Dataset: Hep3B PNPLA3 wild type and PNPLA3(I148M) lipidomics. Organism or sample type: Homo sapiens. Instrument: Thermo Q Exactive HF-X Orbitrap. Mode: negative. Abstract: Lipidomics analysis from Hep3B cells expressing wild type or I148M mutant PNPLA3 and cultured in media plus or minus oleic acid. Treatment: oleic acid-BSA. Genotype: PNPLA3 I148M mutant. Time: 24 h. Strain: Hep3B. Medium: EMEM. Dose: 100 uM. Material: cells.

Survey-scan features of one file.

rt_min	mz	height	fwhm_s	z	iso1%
13.00	773.776	3.1e5	9	-	-
13.00	709.647	3.1e5	39	-	-
13.03	1577.139	3.4e5	6	-	-
13.03	1582.102	2.6e5	10	1	112
13.03	302.832	2.1e5	7	-	-
13.03	834.482	1.3e5	7	-	-
13.04	880.525	3.3e5	11	1	53
13.04	850.501	2.9e5	8	-	-
13.04	339.200	1.3e5	7	-	-
13.06	837.539	2.2e5	6	-	-
13.06	664.514	1.9e5	8	-	-
13.06	701.513	1.9e5	13	-	-
13.06	1484.071	1.7e5	5	-	-
13.06	222.878	1.3e5	9	-	-
13.07	766.948	3.4e5	3	-	-
13.07	902.515	3.1e5	11	1	61
13.07	788.460	2.6e5	9	-	-
13.07	1574.138	2.4e5	14	1	108
13.07	1075.886	1.6e5	5	-	-
13.09	788.142	1.1e5	4	-	-
13.10	719.533	2.4e5	6	-	-
13.10	784.512	2.3e5	6	-	-
13.10	473.282	1.7e5	16	-	-
13.11	1590.167	1.1e5	17	-	-
13.11	1616.182	1.1e5	17	-	-
13.11	772.575	8.6e4	18	-	-
13.13	777.611	3.3e5	11	1	52
13.13	1327.811	2.9e5	7	1	63
13.13	826.561	2.7e5	12	-	-
13.13	922.580	1.4e5	9	-	-
13.13	1548.122	1.1e5	8	-	-
13.13	294.179	8.2e4	6	-	-
13.13	468.451	6.4e4	5	-	-
13.14	865.579	2.1e5	10	1	34
13.14	760.515	1.5e5	25	-	-
13.14	843.537	1.4e5	7	-	-
13.14	1579.156	1.1e5	5	-	-
13.14	440.419	8.9e4	19	-	-
13.14	821.567	8.0e4	20	-	-
13.16	940.551	1.2e5	28	-	-
